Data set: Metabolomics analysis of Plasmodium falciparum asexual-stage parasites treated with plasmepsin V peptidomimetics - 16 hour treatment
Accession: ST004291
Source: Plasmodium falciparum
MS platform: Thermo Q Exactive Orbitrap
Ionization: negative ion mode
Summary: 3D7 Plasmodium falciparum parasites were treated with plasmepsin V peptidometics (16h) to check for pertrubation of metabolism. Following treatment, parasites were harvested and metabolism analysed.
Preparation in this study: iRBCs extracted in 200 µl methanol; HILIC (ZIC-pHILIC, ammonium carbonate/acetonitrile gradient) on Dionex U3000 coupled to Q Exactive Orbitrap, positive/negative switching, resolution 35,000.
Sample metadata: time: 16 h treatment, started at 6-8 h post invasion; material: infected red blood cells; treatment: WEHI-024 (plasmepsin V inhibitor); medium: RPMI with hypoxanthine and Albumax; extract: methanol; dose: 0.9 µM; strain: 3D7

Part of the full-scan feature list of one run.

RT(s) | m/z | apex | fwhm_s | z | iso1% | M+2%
355 | 136.983 | 1.6e5 | 38 | - | - | -
355 | 172.134 | 1.5e5 | 7 | - | - | -
356 | 871.658 | 1.5e5 | 17 | - | - | -
356 | 700.531 | 1.1e5 | 12 | - | - | -
356 | 979.638 | 1.0e5 | 8 | - | - | -
356 | 694.809 | 9.9e4 | 7 | - | - | -
357 | 825.731 | 2.3e5 | 172 | - | - | -
357 | 610.826 | 1.4e5 | 10 | - | - | -
357 | 736.799 | 1.1e5 | 11 | - | - | -
357 | 777.570 | 1.1e5 | 24 | - | - | -
357 | 739.764 | 1.1e5 | 7 | - | - | -
357 | 188.905 | 8.6e4 | 8 | - | - | -
357 | 116.934 | 8.2e4 | 8 | - | - | -
358 | 707.772 | 1.4e5 | 9 | - | - | -
358 | 122.952 | 1.3e5 | 6 | - | - | -
358 | 749.764 | 1.2e5 | 10 | - | - | -
359 | 767.417 | 1.2e5 | 7 | - | - | -
359 | 180.973 | 7.5e4 | 7 | - | - | -
360 | 353.049 | 2.2e5 | 40 | 1 | 20 | -
360 | 895.371 | 1.4e5 | 18 | - | - | -
360 | 835.533 | 1.2e5 | 8 | - | - | -
360 | 357.907 | 8.2e4 | 5 | - | - | -
361 | 979.345 | 8.5e4 | 16 | - | - | -
362 | 294.877 | 1.1e5 | 19 | - | - | -
362 | 768.555 | 9.5e4 | 6 | - | - | -
362 | 872.664 | 7.5e4 | 13 | - | - | -
362 | 838.561 | 7.4e4 | 25 | - | - | -
363 | 198.984 | 1.7e5 | 70 | - | - | -
363 | 780.762 | 1.2e5 | 10 | - | - | -
363 | 813.737 | 7.3e4 | 11 | - | - | -
364 | 100.978 | 1.1e5 | 8 | - | - | -
364 | 334.855 | 9.4e4 | 18 | - | - | -
364 | 390.379 | 8.0e4 | 17 | - | - | -
364 | 163.994 | 8.0e4 | 9 | - | - | -
365 | 485.854 | 1.3e5 | 19 | 1 | 31 | -
365 | 719.765 | 1.1e5 | 21 | - | - | -
365 | 729.565 | 7.5e4 | 7 | - | - | -
366 | 847.660 | 2.9e5 | 128 | - | - | -
366 | 599.833 | 8.6e4 | 9 | - | - | -
367 | 779.581 | 1.4e5 | 10 | - | - | -
